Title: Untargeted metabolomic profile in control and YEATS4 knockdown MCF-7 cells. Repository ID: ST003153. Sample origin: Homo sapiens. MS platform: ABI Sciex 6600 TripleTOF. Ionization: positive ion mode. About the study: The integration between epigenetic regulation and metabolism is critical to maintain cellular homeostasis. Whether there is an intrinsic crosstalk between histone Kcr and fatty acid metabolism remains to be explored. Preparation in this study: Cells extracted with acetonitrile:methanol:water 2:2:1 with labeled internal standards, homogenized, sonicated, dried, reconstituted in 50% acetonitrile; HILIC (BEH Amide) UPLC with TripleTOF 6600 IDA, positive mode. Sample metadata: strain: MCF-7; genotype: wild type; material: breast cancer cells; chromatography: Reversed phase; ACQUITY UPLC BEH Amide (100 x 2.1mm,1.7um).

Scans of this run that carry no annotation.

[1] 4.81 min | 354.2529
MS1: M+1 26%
small (≤ 5 %): m/z 58.0673; 81.0427; 104.0722; 117.0910; 131.1245; 140.0634; 152.0606; 182.0848; 285.9147
medium (5–20 %): m/z 241.1631; 354.2521
large (> 20 %): m/z 122.0747; 170.0695; 188.0786

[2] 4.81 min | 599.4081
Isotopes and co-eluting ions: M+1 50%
large (> 20 %): m/z 135.8755; 144.0718; 146.1813; 171.1231; 184.0796; 188.9449; 215.8042; 220.2157; 222.7989; 223.0465; 354.2521; 539.1711; 548.0081; 584.5976

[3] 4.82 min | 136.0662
small (≤ 5 %): m/z 41.0334; 42.0361; 46.9963; 54.9917
medium (5–20 %): m/z 67.0289; 77.0423; 92.0281; 94.0478; 107.0598; 109.0172
large (> 20 %): m/z 65.0407; 91.0572; 119.0380; 136.0673

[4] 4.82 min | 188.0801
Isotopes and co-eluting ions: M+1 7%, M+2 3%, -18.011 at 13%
medium (5–20 %): m/z 58.0651; 58.9984; 65.0395; 72.0833; 100.0783; 106.0660; 118.0694; 138.0449
large (> 20 %): m/z 99.0295; 107.0758; 139.0507; 140.0551; 152.0572; 170.0696

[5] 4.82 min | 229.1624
medium (5–20 %): m/z 41.0388; 56.9642; 58.0662; 60.0817; 72.0821; 82.0008; 114.0558; 146.9265; 170.0696
large (> 20 %): m/z 70.0656; 86.0977; 116.0743; 142.0899; 229.1643

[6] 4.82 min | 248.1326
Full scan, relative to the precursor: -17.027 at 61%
medium (5–20 %): m/z 56.9663; 84.0445; 85.0382; 86.0977; 98.9805; 105.9604; 115.0847; 136.0673; 142.0061; 144.8827
large (> 20 %): m/z 70.0668; 81.9982; 113.0748; 114.0603

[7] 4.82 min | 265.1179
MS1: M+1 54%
medium (5–20 %): m/z 70.0656; 72.0821; 81.0440; 85.0408; 98.9819; 123.9952; 148.0410; 163.9744; 196.9780; 220.1533; 223.9774; 247.1051
large (> 20 %): m/z 122.0732; 144.0533

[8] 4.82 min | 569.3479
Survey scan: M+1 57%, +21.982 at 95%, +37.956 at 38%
medium (5–20 %): m/z 149.9589; 160.0392; 167.0771; 187.1143; 233.9697; 296.1736; 335.2110; 383.2527; 397.2669; 488.4650; 509.0944; 555.6079
large (> 20 %): m/z 284.1685; 287.2090

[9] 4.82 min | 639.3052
large (> 20 %): m/z 165.8749; 214.9587; 231.7436; 247.2973; 249.2327; 255.2524; 256.1356; 285.1003; 337.2030; 430.2350; 494.1281; 558.3077; 583.4228; 639.3125

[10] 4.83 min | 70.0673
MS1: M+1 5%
small (≤ 5 %): m/z 42.0361; 44.0524; 53.0396; 54.0381
medium (5–20 %): m/z 41.0406; 43.0554; 68.0510
large (> 20 %): m/z 70.0679

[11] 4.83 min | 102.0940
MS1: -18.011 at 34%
small (≤ 5 %): m/z 41.0415; 42.0342; 43.0185; 44.0487; 44.9826; 53.0079; 66.0031; 68.0487; 72.0475
medium (5–20 %): m/z 46.9963; 56.0514; 70.0668
large (> 20 %): m/z 58.0662; 59.0729

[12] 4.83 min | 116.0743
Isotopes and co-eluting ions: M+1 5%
small (≤ 5 %): m/z 43.0554; 68.0510
large (> 20 %): m/z 70.0679

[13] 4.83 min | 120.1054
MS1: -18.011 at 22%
small (≤ 5 %): m/z 43.0176; 68.0499; 77.0398
medium (5–20 %): m/z 58.0662; 59.0740; 102.0932
large (> 20 %): m/z 70.0679

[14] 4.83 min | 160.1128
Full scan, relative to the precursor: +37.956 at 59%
medium (5–20 %): m/z 42.0333; 43.0176; 44.0515; 57.0438; 69.0459; 70.0656; 73.0326; 97.0424; 115.0561
large (> 20 %): m/z 45.0477; 46.0674; 55.0292; 71.0608; 100.0854

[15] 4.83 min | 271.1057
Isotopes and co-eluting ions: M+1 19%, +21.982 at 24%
medium (5–20 %): m/z 43.0508; 56.9780; 68.0510; 71.0703
large (> 20 %): m/z 70.0668; 98.9805; 126.0222; 136.0083; 138.0218; 152.0745; 154.0200; 156.0411; 170.0531; 271.1028

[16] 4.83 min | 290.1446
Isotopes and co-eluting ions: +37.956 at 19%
large (> 20 %): m/z 44.0506; 86.0625; 98.9721; 106.0501; 113.0972; 114.0588; 116.0774; 141.1516; 154.0200; 155.0368; 214.7877; 221.0300; 223.0907; 272.1566

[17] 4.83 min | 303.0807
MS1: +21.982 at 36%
medium (5–20 %): m/z 57.0883; 70.0715; 71.9449; 81.9970; 87.0588; 101.0070; 110.0762
large (> 20 %): m/z 86.0990; 116.0728; 118.9552; 127.0450; 142.0061; 144.0212; 188.0035

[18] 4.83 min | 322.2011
medium (5–20 %): m/z 60.0610; 86.1003; 104.1053; 112.0936; 115.0787; 116.0713; 131.1342; 190.1001; 305.1680
large (> 20 %): m/z 70.0679; 120.0845; 158.0930; 175.1210; 322.2042

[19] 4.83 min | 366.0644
medium (5–20 %): m/z 74.0619; 110.0792; 118.0617; 139.9570; 156.0850; 175.1061; 235.1190; 236.7856; 259.8352; 269.0841; 276.0259; 325.0586
large (> 20 %): m/z 70.0656; 116.0728

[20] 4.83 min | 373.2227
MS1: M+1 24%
medium (5–20 %): m/z 71.0501; 140.0019; 160.0534; 173.7882
large (> 20 %): m/z 70.0668; 86.1016; 116.0728; 127.0909; 143.1186; 155.0858; 171.1177; 219.1473; 240.1821; 258.1480

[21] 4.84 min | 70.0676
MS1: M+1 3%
small (≤ 5 %): m/z 42.0351; 44.0515; 53.0406; 54.0112
medium (5–20 %): m/z 41.0415; 43.0563; 68.0522
large (> 20 %): m/z 70.0667

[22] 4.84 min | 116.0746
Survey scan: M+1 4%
small (≤ 5 %): m/z 43.0554; 68.0510
large (> 20 %): m/z 70.0703

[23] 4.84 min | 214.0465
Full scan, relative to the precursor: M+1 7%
small (≤ 5 %): m/z 68.0498
medium (5–20 %): m/z 98.9777
large (> 20 %): m/z 70.0667

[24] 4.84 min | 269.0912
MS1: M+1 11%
medium (5–20 %): m/z 56.9663; 72.9629; 84.9617; 98.9749; 105.9979; 116.0773; 138.0250; 172.0343; 251.0774; 269.0886
large (> 20 %): m/z 70.0667; 136.0098; 152.0086; 154.0217

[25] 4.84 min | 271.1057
medium (5–20 %): m/z 72.0844; 96.9967; 105.9965; 124.0452; 170.0695; 174.0457; 223.0927
large (> 20 %): m/z 56.9652; 70.0667; 98.9763; 136.0082; 152.0051; 154.0234; 156.0392

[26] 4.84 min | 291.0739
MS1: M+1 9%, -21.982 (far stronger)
large (> 20 %): m/z 57.0363; 80.0476; 98.9791; 109.0641; 112.0415; 116.0758; 130.0388; 142.0831; 152.0051; 156.0182; 159.0344; 160.1315; 178.0116; 291.0730

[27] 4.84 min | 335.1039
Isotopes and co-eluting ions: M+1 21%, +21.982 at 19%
medium (5–20 %): m/z 56.9684; 57.0777; 70.0679; 82.0020; 96.0991; 107.1266; 176.0408; 238.0479; 275.1042; 312.1303
large (> 20 %): m/z 147.9896; 154.0234; 202.0256; 220.0385

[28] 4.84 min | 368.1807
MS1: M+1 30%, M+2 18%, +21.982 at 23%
small (≤ 5 %): m/z 116.0773; 138.0448; 189.0995; 191.1011; 194.9789; 207.1049; 209.1202; 220.0406; 225.1166; 251.0975
medium (5–20 %): m/z 70.0644; 235.0995; 271.1211
large (> 20 %): m/z 253.1124

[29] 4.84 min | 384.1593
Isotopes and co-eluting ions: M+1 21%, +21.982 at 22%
small (≤ 5 %): m/z 70.0655; 116.0743; 136.0131; 172.0306; 223.0800; 251.0819; 253.1169; 287.1017
medium (5–20 %): m/z 154.0217
large (> 20 %): m/z 269.0932

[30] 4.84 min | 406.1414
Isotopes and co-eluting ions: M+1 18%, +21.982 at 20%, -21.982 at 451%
small (≤ 5 %): m/z 116.0728; 136.0148; 138.0564; 154.0252; 172.0417; 194.0205; 223.0759; 287.1040; 309.0789
large (> 20 %): m/z 269.0909; 291.0778

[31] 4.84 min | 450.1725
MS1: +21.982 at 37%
small (≤ 5 %): m/z 70.0644; 116.0773; 138.0580; 147.1275; 147.9896; 278.0913; 390.1642; 406.1279
medium (5–20 %): m/z 269.1001; 317.0883
large (> 20 %): m/z 220.0406; 275.0926; 291.0730; 335.1079

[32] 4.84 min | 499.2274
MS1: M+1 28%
small (≤ 5 %): m/z 116.0758; 275.1019; 287.1088; 335.1105; 340.1071
large (> 20 %): m/z 269.0932; 384.1581

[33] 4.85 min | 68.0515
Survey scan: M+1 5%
medium (5–20 %): m/z 40.9192; 41.9149; 43.9135; 49.0147; 50.7567; 52.4588; 53.0119; 54.5527; 54.9198; 56.2641; 61.7964; 63.2041
large (> 20 %): m/z 41.0406; 68.0510

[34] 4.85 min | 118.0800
small (≤ 5 %): m/z 42.0360; 44.0505; 53.0396; 59.0761; 68.0510
medium (5–20 %): m/z 56.0514; 58.0672; 71.0702
large (> 20 %): m/z 55.0552; 57.0586; 70.0667; 72.0820

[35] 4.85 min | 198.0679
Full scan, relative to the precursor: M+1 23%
small (≤ 5 %): m/z 42.0360; 43.0176; 53.0406; 56.0514; 59.0502; 68.0487
medium (5–20 %): m/z 57.0596; 58.0672; 71.9520; 72.0844; 97.0022
large (> 20 %): m/z 55.0542; 70.0667; 98.9763

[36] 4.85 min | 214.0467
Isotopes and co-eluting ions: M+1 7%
small (≤ 5 %): m/z 54.9875; 71.9544; 72.9593; 84.9630; 152.0051; 168.0357; 170.0218; 214.0467
medium (5–20 %): m/z 56.9652; 105.9965; 136.0082; 154.0234
large (> 20 %): m/z 70.0667; 98.9777

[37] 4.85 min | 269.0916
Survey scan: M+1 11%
small (≤ 5 %): m/z 116.0758; 200.0330; 251.0708
medium (5–20 %): m/z 56.9652; 72.9629; 98.9763; 105.9994; 138.0283; 152.0051; 172.0343; 269.0909
large (> 20 %): m/z 70.0667; 136.0098; 154.0217

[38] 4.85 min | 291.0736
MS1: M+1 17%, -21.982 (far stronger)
medium (5–20 %): m/z 55.9746; 56.9673; 61.9290; 72.8957; 84.0315; 84.9617
large (> 20 %): m/z 70.0644; 136.0115; 138.0250; 152.0103; 154.0234; 159.0308; 172.0399; 269.0886

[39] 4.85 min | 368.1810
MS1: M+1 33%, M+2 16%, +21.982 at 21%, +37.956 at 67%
small (≤ 5 %): m/z 70.0691; 116.0713; 138.0448; 189.0879; 207.1070
medium (5–20 %): m/z 235.1016; 271.1188
large (> 20 %): m/z 253.1124

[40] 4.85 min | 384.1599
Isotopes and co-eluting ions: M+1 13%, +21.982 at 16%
small (≤ 5 %): m/z 70.0655; 136.0115; 223.0863; 251.0774; 253.1124; 287.0969
medium (5–20 %): m/z 116.0728; 154.0199
large (> 20 %): m/z 269.0932

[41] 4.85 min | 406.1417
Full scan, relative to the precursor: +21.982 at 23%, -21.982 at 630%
small (≤ 5 %): m/z 70.0679; 116.0773; 136.0115; 138.0564; 154.0217; 172.0306; 194.0244; 223.0822; 251.0863; 287.1064; 309.0838
large (> 20 %): m/z 269.0909; 291.0730

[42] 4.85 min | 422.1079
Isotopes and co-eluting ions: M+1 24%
small (≤ 5 %): m/z 108.1428; 124.9186; 138.0481; 160.0391; 169.9980; 190.1503; 194.0127
medium (5–20 %): m/z 116.0758; 269.0862; 307.0414; 309.0912; 325.0508
large (> 20 %): m/z 291.0706; 422.1026

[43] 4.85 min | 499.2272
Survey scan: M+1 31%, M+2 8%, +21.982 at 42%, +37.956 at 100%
small (≤ 5 %): m/z 61.8948; 70.0655; 114.0872; 114.9113; 116.0788; 138.0498; 154.0182; 160.0391; 176.1452; 216.9743; 287.1088; 422.1113
large (> 20 %): m/z 269.0932; 384.1581

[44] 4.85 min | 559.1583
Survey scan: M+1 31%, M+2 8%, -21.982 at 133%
small (≤ 5 %): m/z 89.9622; 160.0497; 169.1013; 172.8223; 266.0518; 287.1040; 291.0730; 291.8023; 294.9557; 422.1055
medium (5–20 %): m/z 138.0531
large (> 20 %): m/z 269.0909; 384.1609; 559.1544

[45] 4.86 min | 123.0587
medium (5–20 %): m/z 41.0307; 43.0526; 52.0179; 54.0370; 67.0415; 67.8807; 68.0533; 77.0484; 95.0672; 123.0610
large (> 20 %): m/z 42.0360; 78.0347; 80.0526; 81.0465

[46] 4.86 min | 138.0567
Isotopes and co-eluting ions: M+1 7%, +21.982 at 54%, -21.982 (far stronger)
large (> 20 %): m/z 43.9368; 44.9232; 45.9672; 48.8996; 53.0344; 53.8987; 55.0417; 56.9249; 57.8917; 62.0009; 65.9825; 81.9676; 95.0604; 122.8366

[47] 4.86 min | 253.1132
large (> 20 %): m/z 70.0655; 72.9569; 82.0325; 96.0839; 120.0105; 126.1310; 135.1000; 136.0180; 138.0580; 156.0603; 158.0098; 167.9355; 207.1008; 242.7873

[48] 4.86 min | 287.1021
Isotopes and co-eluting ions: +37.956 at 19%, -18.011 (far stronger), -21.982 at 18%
large (> 20 %): m/z 44.9062; 61.0826; 70.0679; 101.0436; 110.0614; 116.0727; 136.0098; 138.0382; 138.9213; 142.0361; 144.0413; 154.0199; 173.2197; 269.0931

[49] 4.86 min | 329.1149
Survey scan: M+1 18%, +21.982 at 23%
medium (5–20 %): m/z 70.0655; 98.9790; 136.0131; 138.0283; 152.0085; 168.0338; 172.0343; 196.0381; 223.0863; 251.0796; 271.1048
large (> 20 %): m/z 154.0199; 214.0467; 269.0862

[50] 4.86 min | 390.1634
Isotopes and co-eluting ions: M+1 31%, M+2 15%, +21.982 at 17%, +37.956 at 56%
small (≤ 5 %): m/z 70.0655; 103.8902; 116.0788; 154.0251; 177.0173; 178.0434; 251.0751; 293.0977; 345.9087; 390.1613
medium (5–20 %): m/z 160.0390; 214.0467; 269.0908
large (> 20 %): m/z 275.0948

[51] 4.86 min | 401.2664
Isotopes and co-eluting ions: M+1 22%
medium (5–20 %): m/z 59.0523; 85.1211; 93.9333; 116.0758; 127.0782; 156.1200; 158.0964; 275.1135; 285.1167; 341.0797
large (> 20 %): m/z 70.0679; 86.0976; 175.1227; 271.1974

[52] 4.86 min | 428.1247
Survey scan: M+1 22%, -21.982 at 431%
small (≤ 5 %): m/z 70.0655; 86.0976; 138.0596; 175.1245; 291.0681; 313.0819
medium (5–20 %): m/z 116.0727; 198.0700; 271.1256; 401.2710; 428.1296
large (> 20 %): m/z 160.0390; 253.1124; 368.1725

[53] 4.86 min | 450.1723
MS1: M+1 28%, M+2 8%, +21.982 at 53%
small (≤ 5 %): m/z 116.0758; 138.0514; 174.0012; 179.9896; 184.0280; 198.0681; 274.0353; 317.0958
medium (5–20 %): m/z 160.0408; 220.0363; 253.1101; 269.0862; 275.0972
large (> 20 %): m/z 335.1001

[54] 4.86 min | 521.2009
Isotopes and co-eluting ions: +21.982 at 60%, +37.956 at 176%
small (≤ 5 %): m/z 104.9428; 112.9537; 115.1464; 116.0606; 148.8593; 177.1089; 188.0496
medium (5–20 %): m/z 138.0547; 160.0408; 288.0668; 335.1001; 424.1377
large (> 20 %): m/z 291.0777; 406.1278

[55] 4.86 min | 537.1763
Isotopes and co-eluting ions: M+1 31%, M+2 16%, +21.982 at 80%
medium (5–20 %): m/z 116.0712; 147.0763; 222.1050; 269.0908; 281.0614; 282.0613; 291.0801; 307.0758; 342.0381; 384.1552; 406.1221; 415.0553; 416.0580
large (> 20 %): m/z 422.1054

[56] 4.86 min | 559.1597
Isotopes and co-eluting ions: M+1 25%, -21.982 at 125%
small (≤ 5 %): m/z 114.9987; 131.0117; 138.0564; 160.0319; 201.8518; 256.0791; 268.2523; 284.0143; 486.1440; 557.4474
medium (5–20 %): m/z 269.0931; 422.1112
large (> 20 %): m/z 384.1580; 559.1576

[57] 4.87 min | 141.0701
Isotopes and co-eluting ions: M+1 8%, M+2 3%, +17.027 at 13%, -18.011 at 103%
small (≤ 5 %): m/z 41.0406; 54.0401; 54.9895; 67.0415; 82.0554; 96.0743
medium (5–20 %): m/z 68.0510; 123.0595
large (> 20 %): m/z 81.0478; 95.0617

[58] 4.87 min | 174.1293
medium (5–20 %): m/z 45.0335; 56.0514; 67.0542; 95.0645; 116.0727
large (> 20 %): m/z 43.0185; 46.0673; 57.0469; 69.0330; 70.0667; 71.0619; 81.0503; 87.0443; 101.0182

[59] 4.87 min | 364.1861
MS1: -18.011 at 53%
medium (5–20 %): m/z 70.0738; 116.0788; 158.0929; 166.9625; 177.9834; 181.0943; 204.0522; 236.8502
large (> 20 %): m/z 74.0630; 87.0482; 205.0310; 235.0434; 261.0598; 320.0959

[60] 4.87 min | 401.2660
medium (5–20 %): m/z 70.0632; 115.0861; 158.0999; 227.1474; 269.0862; 286.1285; 303.9953
large (> 20 %): m/z 86.0963; 116.0727; 133.1032; 156.1182; 175.1282; 271.1812; 401.2682
